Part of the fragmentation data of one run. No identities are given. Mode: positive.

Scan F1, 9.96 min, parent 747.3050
|Ion m/z|INTENSITY|
|:---|:---|
|97.0284|69|
|98.0314|3|
|194.9988|4|
|218.9986|3|
|237.0094|100|
|238.0132|8|
|311.0471|3|
|329.0568|34|
|330.0617|4|
|339.2887|17|
|340.2937|4|
|391.0129|16|
|409.0235|33|
|410.0258|4|
|747.3062|84|

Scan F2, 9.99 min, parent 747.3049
|Ion m/z|INTENSITY|
|:---|:---|
|97.0285|71|
|98.0323|4|
|194.9988|6|
|237.0095|100|
|238.0136|7|
|311.0468|3|
|329.0574|34|
|330.0611|4|
|339.2894|17|
|340.2917|4|
|391.0134|14|
|409.0236|36|
|410.0269|3|
|747.3060|81|

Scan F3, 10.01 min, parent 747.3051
|Ion m/z|INTENSITY|
|:---|:---|
|97.0284|72|
|98.0318|4|
|194.9989|6|
|218.9992|3|
|237.0093|100|
|238.0129|7|
|311.0466|3|
|329.0569|31|
|330.0597|3|
|339.2885|16|
|340.2925|4|
|391.0121|16|
|409.0238|35|
|410.0257|4|
|747.3058|84|

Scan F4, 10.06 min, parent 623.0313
|Ion m/z|INTENSITY|
|:---|:---|
|289.9427|11|
|290.9268|6|
|331.9537|17|
|333.9476|6|
|351.9590|12|
|353.9564|8|
|373.9626|7|
|393.9702|23|
|413.9767|18|
|415.9727|12|
|455.9872|22|
|457.9834|7|
|475.9931|26|
|477.9890|31|
|540.0062|74|
|541.0084|10|
|558.0166|29|
|623.0322|100|

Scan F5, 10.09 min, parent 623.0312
|Ion m/z|INTENSITY|
|:---|:---|
|269.9355|7|
|289.9430|10|
|331.9536|15|
|333.9513|6|
|351.9595|9|
|353.9546|7|
|373.9646|6|
|393.9696|28|
|413.9762|18|
|415.9727|14|
|455.9868|18|
|457.9835|7|
|475.9941|22|
|477.9892|32|
|540.0057|70|
|541.0082|8|
|558.0169|26|
|623.0323|100|

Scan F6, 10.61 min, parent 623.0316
|Ion m/z|INTENSITY|
|:---|:---|
|269.9363|9|
|289.9420|12|
|290.9259|8|
|291.9370|8|
|331.9532|19|
|333.9504|7|
|351.9588|16|
|393.9702|34|
|413.9769|20|
|415.9725|21|
|455.9872|25|
|457.9827|9|
|475.9928|33|
|477.9889|47|
|540.0056|96|
|541.0085|11|
|558.0167|35|
|623.0325|100|

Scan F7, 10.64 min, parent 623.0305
|Ion m/z|INTENSITY|
|:---|:---|
|125.9916|9|
|269.9366|11|
|289.9422|12|
|291.9391|8|
|329.9579|8|
|331.9532|18|
|351.9591|16|
|353.9548|8|
|393.9698|36|
|413.9768|23|
|415.9725|21|
|455.9872|30|
|475.9928|33|
|477.9888|46|
|540.0060|100|
|541.0091|11|
|558.0159|40|
|623.0320|94|

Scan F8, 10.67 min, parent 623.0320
|Ion m/z|INTENSITY|
|:---|:---|
|125.9912|8|
|269.9361|9|
|289.9424|12|
|290.9268|9|
|331.9532|22|
|351.9590|13|
|393.9706|36|
|395.9662|7|
|413.9761|21|
|415.9725|20|
|455.9875|25|
|457.9827|9|
|475.9931|33|
|477.9892|45|
|540.0059|93|
|541.0095|10|
|558.0172|34|
|623.0328|100|

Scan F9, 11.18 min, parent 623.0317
|Ion m/z|INTENSITY|
|:---|:---|
|269.9373|8|
|289.9427|13|
|291.9383|8|
|331.9538|24|
|333.9496|8|
|351.9593|15|
|373.9644|8|
|393.9704|38|
|413.9767|23|
|415.9728|20|
|455.9876|29|
|457.9833|9|
|475.9934|33|
|477.9891|47|
|540.0062|100|
|541.0096|13|
|558.0168|39|
|623.0323|97|

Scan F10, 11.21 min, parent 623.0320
|Ion m/z|INTENSITY|
|:---|:---|
|125.9913|8|
|269.9363|9|
|289.9426|12|
|329.9573|8|
|331.9530|20|
|351.9596|14|
|353.9558|8|
|393.9705|35|
|413.9767|24|
|415.9723|20|
|455.9872|29|
|457.9836|10|
|475.9937|31|
|477.9892|49|
|540.0062|96|
|541.0095|11|
|558.0170|35|
|623.0325|100|

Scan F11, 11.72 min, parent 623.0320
|Ion m/z|INTENSITY|
|:---|:---|
|125.9911|8|
|184.0723|8|
|269.9359|9|
|289.9428|12|
|290.9265|7|
|291.9374|7|
|331.9533|19|
|351.9598|13|
|393.9706|33|
|413.9769|21|
|415.9714|19|
|455.9881|28|
|475.9935|29|
|477.9890|44|
|540.0061|87|
|541.0083|13|
|558.0170|35|
|623.0319|100|

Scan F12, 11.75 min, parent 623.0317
|Ion m/z|INTENSITY|
|:---|:---|
|125.9915|9|
|269.9362|10|
|289.9425|12|
|290.9270|10|
|329.9579|8|
|331.9535|22|
|351.9598|15|
|393.9703|36|
|413.9767|21|
|415.9724|20|
|455.9872|30|
|457.9833|10|
|475.9937|33|
|477.9893|45|
|540.0063|98|
|541.0087|14|
|558.0165|38|
|623.0321|100|

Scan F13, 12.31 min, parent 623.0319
|Ion m/z|INTENSITY|
|:---|:---|
|125.9910|7|
|184.0739|7|
|269.9369|8|
|289.9420|9|
|331.9533|15|
|351.9588|10|
|353.9550|6|
|393.9710|27|
|413.9767|15|
|415.9719|13|
|455.9877|20|
|457.9839|8|
|475.9931|26|
|477.9896|33|
|540.0063|77|
|541.0078|9|
|558.0165|25|
|623.0324|100|

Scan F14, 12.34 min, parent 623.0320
|Ion m/z|INTENSITY|
|:---|:---|
|184.0724|10|
|269.9358|9|
|289.9424|12|
|291.9391|8|
|331.9536|16|
|351.9595|13|
|393.9707|27|
|395.9643|7|
|413.9763|19|
|415.9734|15|
|455.9873|25|
|457.9828|9|
|475.9939|28|
|477.9897|38|
|540.0056|84|
|541.0093|10|
|558.0164|28|
|623.0325|100|

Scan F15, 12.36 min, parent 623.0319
|Ion m/z|INTENSITY|
|:---|:---|
|125.9906|9|
|184.0725|11|
|269.9358|10|
|289.9419|11|
|291.9371|10|
|331.9532|19|
|351.9595|12|
|353.9539|9|
|393.9701|30|
|413.9776|24|
|415.9720|17|
|455.9869|24|
|475.9933|28|
|477.9895|46|
|540.0064|87|
|541.0095|10|
|558.0162|35|
|623.0318|100|

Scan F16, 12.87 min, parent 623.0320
|Ion m/z|INTENSITY|
|:---|:---|
|125.9911|8|
|289.9429|10|
|290.9261|7|
|291.9372|6|
|331.9540|16|
|333.9490|6|
|351.9592|11|
|393.9699|28|
|413.9770|18|
|415.9716|16|
|455.9866|22|
|457.9837|6|
|475.9930|25|
|477.9886|35|
|540.0057|73|
|541.0120|9|
|558.0164|28|
|623.0316|100|

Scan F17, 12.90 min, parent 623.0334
|Ion m/z|INTENSITY|
|:---|:---|
|269.9356|8|
|289.9432|11|
|290.9277|7|
|311.9464|8|
|331.9530|22|
|351.9582|14|
|353.9549|8|
|393.9697|31|
|413.9761|21|
|415.9730|16|
|455.9869|25|
|457.9847|9|
|475.9932|26|
|477.9886|43|
|540.0054|80|
|541.0074|9|
|558.0182|28|
|623.0322|100|

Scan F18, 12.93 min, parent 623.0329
|Ion m/z|INTENSITY|
|:---|:---|
|125.9918|9|
|269.9365|10|
|289.9434|12|
|331.9534|18|
|351.9595|9|
|393.9707|37|
|413.9772|19|
|415.9720|18|
|455.9872|25|
|457.9838|9|
|475.9930|30|
|477.9899|41|
|540.0059|93|
|541.0107|11|
|558.0168|33|
|623.0317|100|

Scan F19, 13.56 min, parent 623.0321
|Ion m/z|INTENSITY|
|:---|:---|
|125.9911|6|
|269.9367|7|
|289.9424|7|
|290.9276|7|
|331.9538|15|
|351.9595|13|
|373.9639|6|
|393.9696|28|
|413.9775|15|
|415.9713|15|
|455.9874|21|
|457.9842|7|
|475.9934|26|
|477.9890|33|
|540.0063|80|
|541.0091|8|
|558.0165|28|
|623.0325|100|

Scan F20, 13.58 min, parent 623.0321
|Ion m/z|INTENSITY|
|:---|:---|
|125.9920|11|
|269.9374|10|
|289.9435|12|
|329.9572|7|
|331.9538|18|
|351.9603|13|
|373.9637|8|
|393.9705|33|
|395.9658|7|
|413.9769|23|
|415.9723|19|
|455.9873|26|
|475.9941|33|
|477.9895|49|
|540.0063|98|
|541.0074|10|
|558.0178|35|
|623.0324|100|

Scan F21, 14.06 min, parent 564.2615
|Ion m/z|INTENSITY|
|:---|:---|
|104.1073|18|
|184.0729|15|
|282.2794|14|
|421.3681|5|
|476.2101|16|
|477.2101|6|
|490.2237|13|
|491.2315|13|
|502.2601|15|
|503.2569|5|
|504.2438|7|
|520.2703|20|
|521.2725|6|
|562.3831|5|
|564.2610|100|

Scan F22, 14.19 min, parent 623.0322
|Ion m/z|INTENSITY|
|:---|:---|
|269.9363|8|
|289.9426|11|
|290.9269|8|
|291.9385|8|
|331.9531|24|
|333.9509|7|
|351.9595|15|
|393.9707|29|
|413.9757|23|
|415.9725|17|
|455.9868|22|
|457.9835|10|
|475.9927|25|
|477.9892|33|
|540.0060|78|
|541.0089|9|
|558.0173|31|
|623.0322|100|

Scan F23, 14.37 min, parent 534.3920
|Ion m/z|INTENSITY|
|:---|:---|
|212.0687|4|
|534.3916|100|

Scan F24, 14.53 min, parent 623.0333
|Ion m/z|INTENSITY|
|:---|:---|
|289.9439|10|
|331.9539|16|
|333.9484|8|
|351.9604|13|
|393.9708|26|
|413.9776|21|
|415.9709|16|
|455.9870|21|
|457.9838|9|
|475.9926|31|
|477.9901|42|
|540.0068|80|
|541.0071|12|
|558.0181|27|
|623.0324|100|

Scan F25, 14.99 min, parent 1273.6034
|Ion m/z|INTENSITY|
|:---|:---|
|525.1802|2|
|581.2427|39|
|582.2466|12|
|583.2499|2|
|637.3054|100|
|638.3087|36|
|639.2833|13|
|640.2842|5|
|1273.6039|10|

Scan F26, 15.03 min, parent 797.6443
|Ion m/z|INTENSITY|
|:---|:---|
|173.0959|3|
|175.1115|4|
|191.1063|26|
|192.1092|3|
|381.3151|19|
|382.3185|5|
|399.3253|100|
|400.3290|29|
|401.3317|4|

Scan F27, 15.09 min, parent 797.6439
|Ion m/z|INTENSITY|
|:---|:---|
|173.0960|4|
|175.1118|5|
|184.0735|8|
|191.1065|26|
|192.1099|3|
|381.3152|19|
|382.3182|5|
|399.3254|100|
|400.3289|27|
|401.3325|4|

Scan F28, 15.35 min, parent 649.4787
|Ion m/z|INTENSITY|
|:---|:---|
|211.1067|9|
|226.1298|8|
|227.1390|7|
|505.4595|5|
|649.4780|100|

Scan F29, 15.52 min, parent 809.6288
|Ion m/z|INTENSITY|
|:---|:---|
|184.0731|31|
|274.9992|3|
|276.0079|7|
|381.2971|100|
|382.3012|20|
|383.3049|3|
|399.3251|4|
|449.3033|11|
|449.3374|5|
|450.3069|4|
|451.3179|7|
|453.3342|14|
|454.3372|4|
|471.3449|4|

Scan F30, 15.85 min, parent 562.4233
|Ion m/z|INTENSITY|
|:---|:---|
|76.0761|2|
|156.0419|2|
|212.0680|2|
|390.4090|4|
|460.2247|2|
|461.2328|2|
|463.2133|2|
|477.2286|3|
|477.2636|4|
|478.2356|2|
|505.2598|3|
|515.2440|5|
|533.2547|2|
|536.2419|4|
|537.2857|5|
|547.2706|10|
|550.2580|3|
|562.4222|100|

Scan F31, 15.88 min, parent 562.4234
|Ion m/z|INTENSITY|
|:---|:---|
|76.0764|2|
|156.0416|3|
|212.0676|2|
|390.4086|5|
|391.4124|1|
|408.4190|1|
|461.2324|1|
|476.2571|1|
|477.2284|1|
|477.2630|2|
|503.2440|1|
|504.2498|1|
|505.2573|1|
|515.2438|2|
|536.2413|1|
|537.2856|1|
|547.2701|3|
|562.4221|100|

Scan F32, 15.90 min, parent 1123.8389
|Ion m/z|INTENSITY|
|:---|:---|
|76.0759|2|
|156.0418|4|
|212.0676|4|
|562.4222|100|
|563.4257|33|
|564.4366|26|
|565.4409|6|
|1123.8378|16|

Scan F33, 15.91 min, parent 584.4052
|Ion m/z|INTENSITY|
|:---|:---|
|120.9662|9|
|176.9919|24|
|509.3353|10|
|510.3401|4|
|527.3481|25|
|528.3497|7|
|529.3621|6|
|584.4040|100|

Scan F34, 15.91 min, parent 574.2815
|Ion m/z|INTENSITY|
|:---|:---|
|421.3694|3|
|435.3829|2|
|500.2517|5|
|514.2614|6|
|515.2665|15|
|516.2706|5|
|542.2520|4|
|545.2440|2|
|574.2808|100|

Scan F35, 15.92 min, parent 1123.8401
|Ion m/z|INTENSITY|
|:---|:---|
|76.0766|2|
|156.0418|4|
|212.0674|4|
|562.4222|100|
|563.4255|29|
|564.4362|21|
|565.4407|6|
|1123.8372|16|

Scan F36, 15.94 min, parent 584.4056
|Ion m/z|INTENSITY|
|:---|:---|
|120.9660|5|
|176.9920|29|
|509.3344|12|
|527.3474|27|
|528.3497|10|
|529.3632|6|
|584.4044|100|

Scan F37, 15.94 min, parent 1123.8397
|Ion m/z|INTENSITY|
|:---|:---|
|156.0416|4|
|212.0675|5|
|562.4224|100|
|563.4257|31|
|564.4359|20|
|565.4409|5|
|1123.8379|16|

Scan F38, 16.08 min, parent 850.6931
|Ion m/z|INTENSITY|
|:---|:---|
|95.0859|4|
|109.1010|3|
|175.1117|3|
|184.0731|39|
|191.1066|5|
|365.3199|100|
|366.3231|28|
|367.3265|4|
|381.3139|6|
|382.3176|3|
|383.3304|23|
|384.3339|6|
|399.3268|7|
|417.3356|18|
|418.3393|4|
|433.2710|3|
|434.3625|10|
|439.3181|7|

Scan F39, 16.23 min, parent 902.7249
|Ion m/z|INTENSITY|
|:---|:---|
|109.1010|4|
|149.1320|3|
|161.0954|3|
|175.1111|3|
|184.0729|32|
|191.1063|6|
|391.3355|100|
|392.3383|28|
|393.3430|5|
|407.3292|4|
|409.3457|22|
|410.3496|5|
|425.3408|6|
|443.3516|22|
|444.3548|5|
|460.3774|12|
|461.3825|3|
|465.3328|6|

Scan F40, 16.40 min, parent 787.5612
|Ion m/z|INTENSITY|
|:---|:---|
|95.0858|5|
|109.1010|5|
|184.0730|98|
|185.0767|6|
|259.2055|7|
|277.2160|17|
|313.2738|100|
|314.2779|23|
|351.2530|8|
|589.4844|11|
|607.4930|7|
|768.5538|5|

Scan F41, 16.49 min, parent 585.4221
|Ion m/z|INTENSITY|
|:---|:---|
|81.0705|56|
|95.0860|73|
|109.1010|72|
|449.4000|100|
|585.4183|90|

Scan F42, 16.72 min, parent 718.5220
|Ion m/z|INTENSITY|
|:---|:---|
|95.0861|6|
|103.0509|10|
|149.0556|100|
|184.0724|14|
|238.2162|17|
|248.2004|7|
|256.2270|5|
|266.2111|20|
|274.2378|12|
|284.2216|34|
|285.2250|7|
|302.2318|16|
|552.4639|7|
|570.4721|78|
|571.4760|30|
|682.4994|9|
|688.3198|5|
|718.5226|19|

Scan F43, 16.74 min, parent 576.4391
|Ion m/z|INTENSITY|
|:---|:---|
|404.4235|4|
|421.3677|8|
|576.4384|100|

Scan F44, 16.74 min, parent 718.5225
|Ion m/z|INTENSITY|
|:---|:---|
|103.0505|11|
|149.0555|100|
|184.0730|7|
|220.2063|5|
|222.2219|5|
|238.2160|17|
|256.2271|6|
|266.2104|24|
|274.2378|14|
|284.2217|29|
|285.2256|6|
|302.2320|18|
|552.4616|6|
|570.4724|76|
|571.4759|23|
|682.4987|8|
|700.5096|6|
|718.5209|13|

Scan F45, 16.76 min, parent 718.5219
|Ion m/z|INTENSITY|
|:---|:---|
|103.0506|11|
|149.0554|100|
|222.2202|6|
|238.2159|20|
|248.2001|5|
|256.2273|5|
|266.2111|22|
|274.2368|13|
|284.2216|31|
|285.2235|6|
|302.2330|16|
|552.4624|6|
|570.4723|74|
|571.4760|26|
|572.4785|6|
|682.4998|9|
|700.5117|6|
|718.5215|14|

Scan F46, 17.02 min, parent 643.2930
|Ion m/z|INTENSITY|
|:---|:---|
|129.0546|4|
|503.4462|18|
|504.4465|7|
|643.2922|100|

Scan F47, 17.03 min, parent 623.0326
|Ion m/z|INTENSITY|
|:---|:---|
|215.1425|11|
|223.0515|41|
|224.0548|7|
|271.2047|18|
|279.1142|31|
|280.1172|7|
|335.1768|12|
|453.1219|28|
|454.1253|6|
|477.9894|16|
|509.1852|42|
|510.1885|9|
|540.0054|35|
|541.0075|7|
|558.0181|11|
|565.2468|22|
|621.3095|97|
|623.0318|100|

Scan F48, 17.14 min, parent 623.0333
|Ion m/z|INTENSITY|
|:---|:---|
|125.9909|8|
|269.9359|8|
|289.9423|13|
|290.9272|9|
|291.9386|7|
|331.9530|20|
|351.9603|13|
|393.9694|33|
|413.9759|18|
|415.9731|19|
|455.9876|24|
|457.9839|8|
|475.9932|28|
|477.9887|39|
|540.0060|88|
|541.0082|11|
|558.0161|34|
|623.0320|100|

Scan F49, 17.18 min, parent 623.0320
|Ion m/z|INTENSITY|
|:---|:---|
|125.9915|7|
|269.9368|7|
|289.9426|12|
|291.9384|6|
|331.9537|17|
|351.9608|11|
|373.9635|6|
|393.9692|31|
|413.9767|19|
|415.9718|15|
|455.9862|25|
|457.9842|6|
|475.9939|27|
|477.9888|42|
|540.0062|75|
|541.0093|11|
|558.0165|30|
|623.0318|100|

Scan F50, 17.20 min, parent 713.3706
|Ion m/z|INTENSITY|
|:---|:---|
|376.2586|5|
|535.2697|35|
|536.2734|12|
|713.3700|100|

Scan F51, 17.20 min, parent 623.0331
|Ion m/z|INTENSITY|
|:---|:---|
|125.9906|8|
|269.9361|11|
|289.9430|13|
|329.9582|8|
|331.9536|22|
|351.9602|15|
|353.9555|9|
|393.9692|39|
|413.9760|23|
|415.9720|20|
|455.9869|29|
|457.9838|7|
|475.9937|37|
|477.9887|42|
|540.0054|90|
|541.0076|9|
|558.0174|36|
|623.0317|100|

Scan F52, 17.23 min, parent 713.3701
|Ion m/z|INTENSITY|
|:---|:---|
|376.2586|4|
|474.4145|3|
|535.2703|28|
|536.2739|9|
|537.2766|2|
|713.3701|100|

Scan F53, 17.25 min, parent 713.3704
|Ion m/z|INTENSITY|
|:---|:---|
|376.2593|3|
|474.4151|3|
|535.2712|31|
|536.2743|11|
|537.2780|2|
|685.3762|3|
|713.3699|100|

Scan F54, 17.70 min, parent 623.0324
|Ion m/z|INTENSITY|
|:---|:---|
|125.9911|6|
|269.9373|7|
|289.9432|10|
|290.9272|6|
|331.9536|16|
|351.9600|12|
|353.9560|6|
|393.9704|29|
|413.9766|20|
|415.9726|17|
|455.9869|23|
|457.9838|7|
|475.9939|26|
|477.9899|37|
|540.0062|79|
|541.0099|8|
|558.0167|32|
|623.0317|100|

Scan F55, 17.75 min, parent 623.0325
|Ion m/z|INTENSITY|
|:---|:---|
|125.9914|7|
|269.9363|8|
|289.9433|11|
|290.9275|7|
|331.9537|18|
|351.9601|15|
|353.9556|7|
|393.9707|34|
|413.9766|22|
|415.9725|19|
|455.9876|29|
|457.9840|9|
|475.9937|31|
|477.9892|45|
|540.0065|94|
|541.0089|11|
|558.0167|36|
|623.0322|100|

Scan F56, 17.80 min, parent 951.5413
|Ion m/z|INTENSITY|
|:---|:---|
|537.2051|11|
|555.1933|9|
|572.1905|6|
|586.2344|11|
|599.2072|19|
|600.2083|6|
|613.2225|48|
|614.2270|34|
|615.2238|14|
|616.2251|12|
|640.2083|10|
|641.2164|42|
|642.2175|18|
|643.2159|16|
|673.2425|56|
|674.2452|23|
|675.2419|24|
|951.5394|100|

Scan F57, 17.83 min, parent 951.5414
|Ion m/z|INTENSITY|
|:---|:---|
|537.2059|10|
|555.1895|13|
|572.1902|11|
|586.2338|17|
|599.2048|22|
|613.2209|53|
|614.2269|33|
|615.2230|23|
|616.2257|8|
|640.2078|11|
|641.2162|42|
|642.2163|16|
|643.2132|14|
|673.2429|60|
|674.2451|21|
|675.2418|21|
|676.2432|9|
|951.5408|100|

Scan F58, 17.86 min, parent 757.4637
|Ion m/z|INTENSITY|
|:---|:---|
|184.0728|100|
|185.0763|8|
|321.0870|6|
|353.3059|6|
|365.0763|6|
|379.0926|8|
|397.1024|11|
|447.1399|5|
|479.1660|16|
|754.5397|14|
|755.4188|4|
|755.5412|12|
|757.4635|11|

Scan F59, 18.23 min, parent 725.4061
|Ion m/z|INTENSITY|
|:---|:---|
|534.2635|8|
|535.2698|68|
|536.2731|22|
|537.2763|4|
|725.4057|100|

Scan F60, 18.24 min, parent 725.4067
|Ion m/z|INTENSITY|
|:---|:---|
|507.2758|2|
|534.2629|8|
|535.2704|72|
|536.2732|25|
|537.2775|5|
|725.4063|100|

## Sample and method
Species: Lamellodysidea (sponge)
Study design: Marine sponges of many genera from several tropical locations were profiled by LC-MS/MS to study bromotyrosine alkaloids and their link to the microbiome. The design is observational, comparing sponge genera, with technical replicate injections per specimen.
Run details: extract: dichloromethane-methanol (1:1); method: C18 reversed phase, positive ESI, Bruker ImpactII Qq-TOF; material: frozen sponge tissue; setting: Solomon Islands
Dataset: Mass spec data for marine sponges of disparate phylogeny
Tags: Marine sponge, Natural products
